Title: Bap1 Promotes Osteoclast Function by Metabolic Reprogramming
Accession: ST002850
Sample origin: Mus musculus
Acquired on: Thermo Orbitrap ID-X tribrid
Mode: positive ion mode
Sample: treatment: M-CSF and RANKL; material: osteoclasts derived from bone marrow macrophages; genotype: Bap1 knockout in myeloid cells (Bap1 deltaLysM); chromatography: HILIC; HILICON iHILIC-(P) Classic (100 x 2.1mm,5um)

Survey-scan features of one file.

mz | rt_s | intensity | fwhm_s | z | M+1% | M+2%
139.123 | 12 | 8.3e4 | 8 | - | - | -
111.092 | 12 | 7.6e4 | 10 | - | - | -
110.060 | 12 | 2.5e4 | 25 | - | - | -
112.087 | 12 | 2.3e4 | 38 | - | - | -
87.092 | 12 | 2.2e4 | 15 | - | - | -
152.082 | 12 | 2.1e4 | 40 | - | - | -
109.076 | 12 | 2.0e4 | 38 | - | - | -
88.076 | 12 | 1.8e4 | 38 | - | - | -
276.196 | 12 | 1.7e4 | 19 | - | - | -
127.087 | 12 | 1.4e4 | 38 | - | - | -
113.107 | 12 | 1.3e4 | 8 | - | - | -
108.056 | 12 | 1.2e4 | 13 | - | - | -
130.086 | 12 | 1.2e4 | 36 | - | - | -
149.082 | 12 | 1.2e4 | 36 | - | - | -
163.133 | 12 | 1.2e4 | 8 | - | - | -
150.091 | 12 | 1.2e4 | 34 | - | - | -
108.081 | 12 | 1.1e4 | 6 | - | - | -
128.107 | 12 | 1.1e4 | 21 | - | - | -
126.091 | 12 | 1.1e4 | 36 | - | - | -
141.102 | 12 | 1.1e4 | 23 | - | - | -
163.098 | 12 | 1.0e4 | 11 | - | - | -
97.040 | 12 | 1.0e4 | 8 | - | - | -
192.088 | 12 | 9.6e3 | 36 | - | - | -
127.123 | 12 | 8.7e3 | 13 | - | - | -
142.086 | 12 | 8.6e3 | 34 | - | - | -
103.087 | 12 | 8.0e3 | 15 | - | - | -
124.039 | 12 | 7.9e3 | 13 | - | - | -
117.066 | 12 | 7.3e3 | 15 | - | - | -
140.071 | 12 | 5.1e3 | 8 | - | - | -
123.080 | 14 | 1.0e5 | 10 | - | - | -
125.071 | 14 | 9.5e4 | 8 | 1 | 13 | -
97.076 | 14 | 5.1e4 | 29 | - | - | -
170.118 | 14 | 4.3e4 | 40 | - | - | -
101.107 | 14 | 3.9e4 | 11 | - | - | -
172.133 | 14 | 3.5e4 | 10 | - | - | -
110.071 | 14 | 3.3e4 | 40 | - | - | -
139.087 | 14 | 2.7e4 | 34 | - | - | -
73.076 | 14 | 2.5e4 | 10 | - | - | -
151.087 | 14 | 2.4e4 | 38 | - | - | -
111.055 | 14 | 2.2e4 | 45 | - | - | -
129.102 | 14 | 2.1e4 | 36 | - | - | -
72.081 | 14 | 2.0e4 | 19 | - | - | -
195.123 | 14 | 1.9e4 | 40 | - | - | -
145.134 | 14 | 1.7e4 | 40 | - | - | -
111.080 | 14 | 1.6e4 | 19 | - | - | -
126.066 | 14 | 1.5e4 | 38 | - | - | -
239.149 | 14 | 1.4e4 | 38 | - | - | -
171.149 | 14 | 1.4e4 | 36 | - | - | -
248.170 | 14 | 1.4e4 | 36 | - | - | -
159.113 | 14 | 1.3e4 | 36 | - | - | -
112.076 | 14 | 1.3e4 | 40 | - | - | -
157.097 | 14 | 1.3e4 | 13 | - | - | -
147.984 | 14 | 1.2e4 | 11 | - | - | -
105.070 | 14 | 1.2e4 | 38 | - | - | -
154.123 | 14 | 1.1e4 | 36 | - | - | -
208.127 | 14 | 1.1e4 | 34 | - | - | -
92.038 | 14 | 1.1e4 | 23 | - | - | -
109.065 | 14 | 1.0e4 | 38 | - | - | -
114.055 | 14 | 9.0e3 | 10 | - | - | -
208.108 | 14 | 8.4e3 | 36 | - | - | -
89.071 | 14 | 8.3e3 | 19 | - | - | -
154.097 | 14 | 8.3e3 | 29 | - | - | -
153.102 | 14 | 8.0e3 | 34 | - | - | -
153.066 | 14 | 7.4e3 | 34 | - | - | -
94.065 | 14 | 7.4e3 | 34 | - | - | -
138.103 | 14 | 7.0e3 | 32 | - | - | -
210.112 | 14 | 7.0e3 | 34 | - | - | -
138.055 | 14 | 6.8e3 | 32 | - | - | -
332.186 | 14 | 6.6e3 | 34 | - | - | -
156.113 | 14 | 5.7e3 | 23 | - | - | -
143.118 | 14 | 4.7e3 | 13 | - | - | -
136.062 | 16 | 7.4e4 | 10 | - | - | -
104.071 | 16 | 6.2e4 | 10 | - | - | -
155.118 | 16 | 8.1e3 | 36 | - | - | -
249.196 | 16 | 6.1e3 | 29 | - | - | -
185.128 | 16 | 3.9e3 | 25 | - | - | -
100.076 | 18 | 4.6e4 | 38 | - | - | -
234.077 | 18 | 3.2e4 | 34 | - | - | -
130.159 | 18 | 2.5e4 | 50 | - | - | -
134.071 | 18 | 1.9e4 | 41 | - | - | -
126.055 | 18 | 1.4e4 | 43 | - | - | -
338.342 | 18 | 1.4e4 | 32 | - | - | -
124.059 | 18 | 1.2e4 | 41 | - | - | -
141.066 | 18 | 9.1e3 | 36 | - | - | -
156.102 | 18 | 6.8e3 | 34 | - | - | -
131.070 | 18 | 5.8e3 | 36 | - | - | -
160.087 | 18 | 5.6e3 | 13 | - | - | -
115.070 | 18 | 5.5e3 | 32 | - | - | -
292.175 | 18 | 5.3e3 | 10 | - | - | -
112.039 | 18 | 5.2e3 | 21 | - | - | -
405.200 | 18 | 5.0e3 | 30 | - | - | -
138.091 | 20 | 1.5e5 | 40 | - | - | -
123.081 | 20 | 9.5e4 | 10 | - | - | -
90.091 | 20 | 4.9e4 | 43 | - | - | -
101.071 | 20 | 4.5e4 | 40 | - | - | -
127.073 | 20 | 3.7e4 | 43 | - | - | -
133.063 | 20 | 3.3e4 | 11 | - | - | -
124.076 | 20 | 3.2e4 | 38 | - | - | -
222.149 | 20 | 1.7e4 | 38 | - | - | -
113.071 | 20 | 1.7e4 | 38 | - | - | -
96.044 | 20 | 1.3e4 | 38 | - | - | -
153.091 | 20 | 1.3e4 | 27 | - | - | -
120.081 | 20 | 1.2e4 | 38 | - | - | -
169.097 | 20 | 1.0e4 | 36 | - | - | -
148.087 | 20 | 1.0e4 | 36 | - | - | -
513.945 | 20 | 8.7e3 | 30 | - | - | -
69.045 | 20 | 8.5e3 | 36 | - | - | -
344.228 | 20 | 7.2e3 | 36 | - | - | -
296.186 | 20 | 7.1e3 | 34 | - | - | -
161.096 | 20 | 6.5e3 | 29 | - | - | -
210.087 | 20 | 6.4e3 | 32 | - | - | -
147.055 | 20 | 6.1e3 | 36 | - | - | -
121.076 | 20 | 5.8e3 | 32 | - | - | -
198.112 | 20 | 4.8e3 | 34 | - | - | -
82.048 | 20 | 4.2e3 | 11 | - | - | -
131.082 | 20 | 3.9e3 | 21 | - | - | -
207.124 | 22 | 9.7e4 | 38 | - | - | -
105.045 | 22 | 7.4e4 | 34 | - | - | -
85.076 | 22 | 2.2e4 | 13 | - | - | -
158.154 | 22 | 1.7e4 | 41 | - | - | -
116.107 | 22 | 1.4e4 | 38 | - | - | -
172.116 | 22 | 1.3e4 | 36 | - | - | -
139.050 | 22 | 8.0e3 | 34 | - | - | -
137.065 | 22 | 6.6e3 | 25 | - | - | -
158.118 | 22 | 6.5e3 | 27 | - | - | -
76.039 | 22 | 6.0e3 | 32 | - | - | -
119.060 | 22 | 5.3e3 | 11 | - | - | -
252.159 | 22 | 5.3e3 | 27 | - | - | -
138.066 | 24 | 1.5e4 | 41 | - | - | -
123.067 | 24 | 1.3e4 | 36 | - | - | -
147.113 | 24 | 9.2e3 | 38 | - | - | -
136.087 | 24 | 8.9e3 | 36 | - | - | -
107.086 | 24 | 5.6e3 | 19 | - | - | -
195.088 | 24 | 5.1e3 | 23 | - | - | -
204.138 | 24 | 4.8e3 | 25 | - | - | -
398.238 | 24 | 4.3e3 | 19 | - | - | -
102.128 | 25 | 7.8e4 | 19 | 1 | 7 | -
130.109 | 25 | 1.2e4 | 34 | - | - | -
116.037 | 25 | 9.9e3 | 37 | - | - | -
302.196 | 25 | 9.4e3 | 34 | - | - | -
191.104 | 25 | 8.7e3 | 34 | - | - | -
168.066 | 25 | 8.1e3 | 36 | - | - | -
288.181 | 25 | 7.2e3 | 34 | - | - | -
93.034 | 25 | 7.0e3 | 21 | - | - | -
283.175 | 25 | 6.8e3 | 38 | - | - | -
271.166 | 25 | 6.2e3 | 34 | - | - | -
84.081 | 25 | 6.1e3 | 38 | - | - | -
162.009 | 25 | 5.8e3 | 17 | - | - | -
237.185 | 25 | 5.5e3 | 30 | - | - | -
387.199 | 25 | 5.2e3 | 25 | - | - | -
94.053 | 25 | 4.9e3 | 17 | - | - | -
369.189 | 25 | 4.1e3 | 10 | - | - | -
115.050 | 25 | 3.8e3 | 9 | - | - | -
83.061 | 27 | 4.5e4 | 15 | - | - | -
88.112 | 27 | 3.5e4 | 36 | - | - | -
115.087 | 27 | 3.2e4 | 41 | - | - | -
141.113 | 27 | 2.8e4 | 38 | - | - | -
214.144 | 27 | 2.6e4 | 46 | - | - | -
120.066 | 27 | 1.4e4 | 40 | - | - | -
178.123 | 27 | 9.1e3 | 36 | - | - | -
129.077 | 27 | 9.0e3 | 34 | - | - | -
296.259 | 27 | 8.0e3 | 8 | - | - | -
182.092 | 27 | 5.1e3 | 32 | - | - | -
478.301 | 27 | 4.5e3 | 23 | - | - | -
166.098 | 29 | 5.2e4 | 38 | - | - | -
122.071 | 29 | 2.5e4 | 40 | - | - | -
185.092 | 29 | 1.3e4 | 38 | - | - | -
194.118 | 29 | 1.2e4 | 36 | - | - | -
129.066 | 29 | 9.3e3 | 36 | - | - | -
154.061 | 29 | 7.7e3 | 36 | - | - | -
135.067 | 29 | 7.5e3 | 36 | - | - | -
92.033 | 29 | 7.4e3 | 34 | - | - | -
390.249 | 29 | 7.0e3 | 19 | - | - | -
156.077 | 29 | 6.9e3 | 36 | - | - | -
136.112 | 29 | 6.0e3 | 34 | - | - | -
173.132 | 29 | 5.1e3 | 23 | - | - | -
246.243 | 29 | 5.1e3 | 11 | - | - | -
175.112 | 29 | 5.0e3 | 23 | - | - | -
130.061 | 29 | 5.0e3 | 15 | - | - | -
80.049 | 29 | 4.7e3 | 23 | - | - | -
406.280 | 29 | 3.9e3 | 11 | - | - | -
202.180 | 31 | 3.5e4 | 40 | - | - | -
112.051 | 31 | 1.6e4 | 36 | - | - | -
142.061 | 31 | 1.5e4 | 34 | - | - | -
98.073 | 31 | 1.0e4 | 17 | - | - | -
100.051 | 31 | 6.6e3 | 36 | - | - | -
133.076 | 31 | 6.1e3 | 27 | - | - | -
89.060 | 31 | 5.9e3 | 27 | - | - | -
187.108 | 31 | 5.8e3 | 30 | - | - | -
227.183 | 31 | 5.6e3 | 11 | - | - | -
262.238 | 31 | 5.4e3 | 27 | - | - | -
322.910 | 31 | 5.4e3 | 29 | - | - | -
250.144 | 31 | 5.4e3 | 30 | - | - | -
168.077 | 33 | 1.2e4 | 38 | - | - | -
199.181 | 33 | 9.0e3 | 36 | - | - | -
274.165 | 33 | 7.5e3 | 32 | - | - | -
127.050 | 33 | 6.9e3 | 36 | - | - | -
99.056 | 35 | 6.6e4 | 9 | - | - | -
83.060 | 35 | 5.2e4 | 15 | - | - | -
95.060 | 35 | 3.7e4 | 40 | - | - | -
106.053 | 35 | 3.4e4 | 46 | - | - | -
114.091 | 35 | 1.8e4 | 36 | - | - | -
196.133 | 35 | 1.8e4 | 38 | - | - | -
107.060 | 35 | 1.7e4 | 43 | - | - | -
143.082 | 35 | 1.2e4 | 38 | - | - | -
167.082 | 35 | 1.1e4 | 36 | - | - | -
353.232 | 35 | 6.8e3 | 21 | - | - | -
186.124 | 35 | 6.4e3 | 34 | - | - | -
223.169 | 35 | 6.2e3 | 17 | - | - | -
167.101 | 35 | 6.2e3 | 21 | - | - | -
151.112 | 35 | 5.3e3 | 32 | - | - | -
450.270 | 35 | 5.1e3 | 32 | - | - | -
176.093 | 37 | 6.1e4 | 38 | 1 | 12 | -
81.045 | 37 | 4.7e4 | 48 | - | - | -
165.113 | 37 | 4.4e4 | 39 | - | - | -
118.086 | 37 | 2.4e4 | 43 | - | - | -
116.143 | 37 | 2.4e4 | 38 | - | - | -
99.044 | 37 | 1.4e4 | 36 | - | - | -
87.055 | 37 | 1.0e4 | 15 | - | - | -
231.124 | 37 | 1.0e4 | 36 | - | - | -
415.212 | 37 | 9.8e3 | 36 | - | - | -
197.117 | 37 | 8.3e3 | 19 | - | - | -
193.122 | 37 | 8.0e3 | 34 | - | - | -
434.275 | 37 | 7.4e3 | 34 | - | - | -
125.096 | 37 | 7.2e3 | 34 | - | - | -
231.143 | 37 | 5.9e3 | 13 | - | - | -
182.154 | 37 | 5.3e3 | 23 | - | - | -
144.102 | 37 | 5.1e3 | 11 | - | - | -
199.108 | 37 | 4.7e3 | 15 | - | - | -
87.067 | 37 | 4.4e3 | 13 | - | - | -
163.087 | 37 | 3.4e3 | 9 | - | - | -
225.135 | 39 | 1.5e4 | 36 | - | - | -
151.096 | 39 | 1.4e4 | 43 | - | - | -
632.416 | 39 | 1.3e4 | 8 | - | - | -
602.369 | 39 | 1.2e4 | 6 | - | - | -
152.107 | 39 | 1.1e4 | 36 | - | - | -
645.411 | 39 | 7.4e3 | 11 | - | - | -
237.123 | 39 | 5.8e3 | 30 | - | - | -
229.199 | 39 | 5.2e3 | 13 | - | - | -
270.170 | 39 | 4.9e3 | 21 | - | - | -
106.048 | 39 | 4.3e3 | 30 | - | - | -
313.201 | 39 | 3.8e3 | 27 | - | - | -
296.258 | 41 | 3.5e4 | 6 | - | - | -
213.098 | 41 | 3.5e4 | 38 | 1 | 12 | -
122.081 | 41 | 2.7e4 | 48 | - | - | -
386.254 | 41 | 2.1e4 | 9 | - | - | -
282.279 | 41 | 1.9e4 | 9 | - | - | -
330.140 | 41 | 7.3e3 | 17 | - | - | -
279.232 | 41 | 6.9e3 | 25 | - | - | -
300.129 | 41 | 6.7e3 | 25 | - | - | -
432.238 | 41 | 6.4e3 | 32 | - | - | -
125.060 | 41 | 6.0e3 | 34 | - | - | -
239.128 | 41 | 5.9e3 | 32 | - | - | -
219.138 | 41 | 4.9e3 | 21 | - | - | -
434.039 | 41 | 4.9e3 | 29 | - | - | -
195.113 | 41 | 4.3e3 | 15 | - | - | -
142.123 | 41 | 3.6e3 | 19 | - | - | -
104.071 | 42 | 8.5e4 | 28 | - | - | -
86.096 | 42 | 2.0e4 | 38 | - | - | -
190.107 | 42 | 1.8e4 | 38 | - | - | -
139.095 | 42 | 1.2e4 | 36 | - | - | -
329.157 | 42 | 1.2e4 | 34 | - | - | -
137.071 | 42 | 1.1e4 | 36 | - | - | -
151.061 | 42 | 9.3e3 | 36 | - | - | -
237.148 | 42 | 9.1e3 | 36 | - | - | -
154.086 | 42 | 7.0e3 | 36 | - | - | -
182.118 | 42 | 5.7e3 | 17 | - | - | -
181.097 | 42 | 5.7e3 | 34 | - | - | -
482.405 | 42 | 5.6e3 | 34 | - | - | -
213.095 | 42 | 4.8e3 | 30 | - | - | -
102.128 | 44 | 7.1e4 | 22 | - | - | -
85.076 | 44 | 2.3e4 | 7 | - | - | -
224.128 | 44 | 7.0e3 | 13 | - | - | -
410.238 | 44 | 4.3e3 | 9 | - | - | -
155.107 | 46 | 9.8e3 | 36 | - | - | -
209.154 | 46 | 9.2e3 | 36 | - | - | -
369.227 | 46 | 6.8e3 | 36 | - | - | -
132.056 | 48 | 5.1e4 | 44 | - | - | -
332.331 | 48 | 1.5e4 | 9 | - | - | -
139.075 | 48 | 1.4e4 | 38 | - | - | -
858.528 | 50 | 1.1e5 | 7 | 1 | 46 | -
785.544 | 50 | 1.0e5 | 7 | - | - | -
821.580 | 50 | 9.6e4 | 8 | 1 | 59 | -
783.564 | 50 | 9.4e4 | 7 | - | - | -
807.565 | 50 | 8.9e4 | 7 | 1 | 39 | -
794.552 | 50 | 8.4e4 | 5 | - | - | -
837.575 | 50 | 8.3e4 | 8 | - | - | -
767.534 | 50 | 7.7e4 | 7 | 1 | 31 | -
575.309 | 50 | 7.7e4 | 7 | - | - | -
789.576 | 50 | 7.6e4 | 7 | - | - | -
821.533 | 50 | 7.4e4 | 10 | 1 | 70 | -
819.565 | 50 | 6.8e4 | 7 | - | - | -
512.277 | 50 | 6.1e4 | 7 | - | - | -
823.595 | 50 | 5.7e4 | 7 | - | - | -
818.589 | 50 | 5.6e4 | 5 | - | - | -
839.589 | 50 | 5.5e4 | 8 | - | - | -
798.584 | 50 | 5.4e4 | 7 | - | - | -
573.366 | 50 | 5.0e4 | 7 | - | - | -
571.351 | 50 | 4.7e4 | 7 | - | - | -
778.559 | 50 | 4.7e4 | 7 | - | - | -
809.580 | 50 | 4.6e4 | 8 | - | - | -
577.519 | 50 | 4.5e4 | 7 | - | - | -
835.560 | 50 | 4.4e4 | 7 | - | - | -
738.528 | 50 | 4.1e4 | 7 | - | - | -
827.591 | 50 | 3.9e4 | 7 | - | - | -
93.173 | 50 | 3.6e4 | 7 | - | - | -
826.559 | 50 | 3.5e4 | 8 | - | - | -
645.424 | 50 | 2.6e4 | 7 | - | - | -
587.346 | 50 | 2.6e4 | 7 | - | - | -
867.516 | 50 | 2.5e4 | 7 | - | - | -
365.207 | 50 | 2.0e4 | 14 | - | - | -
385.274 | 51 | 1.4e5 | 10 | 1 | 31 | -
864.574 | 51 | 1.2e5 | 10 | 1 | 61 | -
372.293 | 51 | 1.1e5 | 8 | - | - | -
834.528 | 51 | 1.0e5 | 10 | 1 | 61 | -
344.262 | 51 | 9.3e4 | 8 | - | - | -
530.288 | 51 | 8.1e4 | 7 | 1 | 30 | -
824.544 | 51 | 7.9e4 | 10 | 1 | 41 | -
808.513 | 51 | 7.6e4 | 8 | 1 | 61 | -
547.314 | 51 | 7.2e4 | 8 | - | - | -
545.335 | 51 | 7.0e4 | 7 | - | - | -
361.274 | 51 | 6.9e4 | 12 | - | - | -
387.289 | 51 | 6.1e4 | 10 | - | - | -
627.535 | 51 | 6.0e4 | 8 | - | - | -
316.230 | 51 | 5.2e4 | 7 | - | - | -
589.361 | 51 | 4.9e4 | 8 | - | - | -
776.548 | 51 | 4.5e4 | 8 | - | - | -
133.063 | 51 | 4.3e4 | 34 | - | - | -
573.330 | 51 | 4.1e4 | 7 | - | - | -
541.304 | 51 | 3.8e4 | 7 | - | - | -
701.231 | 51 | 3.7e4 | 7 | - | - | -
342.246 | 51 | 3.2e4 | 10 | - | - | -
774.530 | 51 | 2.8e4 | 8 | - | - | -
850.560 | 51 | 2.6e4 | 8 | - | - | -
414.340 | 51 | 2.5e4 | 8 | - | - | -
557.288 | 53 | 1.5e5 | 7 | 1 | 37 | -
542.196 | 53 | 1.2e5 | 8 | 1 | 39 | -
784.512 | 53 | 1.1e5 | 10 | 1 | 60 | -
462.173 | 53 | 1.1e5 | 7 | - | - | -
493.293 | 53 | 1.1e5 | 8 | 1 | 36 | -
760.512 | 53 | 8.2e4 | 10 | 1 | 48 | -
253.086 | 53 | 7.6e4 | 7 | - | - | -
539.277 | 53 | 7.4e4 | 7 | - | - | -
734.497 | 53 | 7.2e4 | 8 | - | - | -
528.330 | 53 | 6.5e4 | 7 | - | - | -
360.257 | 53 | 6.2e4 | 8 | - | - | -
926.575 | 53 | 5.9e4 | 7 | - | - | -
576.330 | 53 | 5.5e4 | 7 | - | - | -
625.519 | 53 | 5.5e4 | 7 | - | - | -
485.287 | 53 | 5.3e4 | 7 | - | - | -
559.303 | 53 | 5.1e4 | 7 | - | - | -
246.152 | 53 | 4.8e4 | 7 | - | - | -
672.541 | 53 | 4.6e4 | 8 | - | - | -
628.538 | 53 | 4.0e4 | 7 | - | - | -
313.274 | 53 | 3.8e4 | 10 | - | - | -
337.274 | 53 | 3.7e4 | 10 | - | - | -
311.258 | 53 | 3.3e4 | 8 | - | - | -
714.588 | 53 | 3.2e4 | 7 | - | - | -
575.346 | 53 | 3.1e4 | 8 | - | - | -
686.557 | 53 | 3.0e4 | 7 | - | - | -
428.355 | 53 | 2.8e4 | 7 | - | - | -
533.288 | 53 | 2.8e4 | 7 | - | - | -
349.144 | 53 | 2.8e4 | 7 | - | - | -
763.560 | 53 | 2.5e4 | 7 | - | - | -
483.272 | 53 | 2.3e4 | 7 | - | - | -
311.185 | 53 | 2.2e4 | 10 | - | - | -
800.543 | 53 | 2.1e4 | 7 | - | - | -
599.503 | 53 | 1.8e4 | 8 | - | - | -
417.336 | 53 | 1.6e4 | 7 | - | - | -
786.528 | 55 | 1.3e5 | 10 | 1 | 43 | -
880.590 | 55 | 1.1e5 | 8 | 1 | 55 | -
928.590 | 55 | 1.1e5 | 10 | 1 | 48 | -
375.159 | 55 | 1.0e5 | 7 | - | - | -
900.559 | 55 | 9.2e4 | 8 | 1 | 48 | -
204.105 | 55 | 7.8e4 | 7 | - | - | -
295.227 | 55 | 7.5e4 | 7 | - | - | -
930.605 | 55 | 6.9e4 | 7 | 1 | 51 | -
798.528 | 55 | 5.3e4 | 10 | 1 | 47 | -
481.400 | 55 | 5.1e4 | 7 | - | - | -
758.497 | 55 | 4.8e4 | 8 | - | - | -
297.243 | 55 | 4.7e4 | 10 | - | - | -
852.559 | 55 | 4.2e4 | 7 | - | - | -
425.185 | 55 | 4.0e4 | 7 | - | - | -
335.222 | 55 | 4.0e4 | 8 | - | - | -
335.106 | 55 | 3.8e4 | 8 | - | - | -
313.237 | 55 | 3.6e4 | 8 | - | - | -
796.515 | 55 | 1.9e4 | 8 | - | - | -
254.211 | 56 | 1.6e5 | 8 | - | - | -
572.299 | 56 | 6.0e4 | 8 | - | - | -
194.085 | 56 | 3.6e4 | 25 | - | - | -
255.159 | 56 | 3.1e4 | 7 | - | - | -
363.289 | 56 | 3.0e4 | 10 | - | - | -
169.086 | 56 | 1.7e4 | 33 | - | - | -
137.096 | 58 | 3.3e4 | 17 | - | - | -
336.202 | 58 | 3.0e4 | 15 | - | - | -
123.080 | 60 | 1.0e5 | 30 | - | - | -
752.523 | 61 | 1.6e5 | 18 | - | - | -
247.166 | 61 | 1.6e5 | 5 | - | - | -
163.148 | 61 | 1.2e5 | 10 | - | - | -
207.124 | 61 | 1.1e5 | 7 | - | - | -
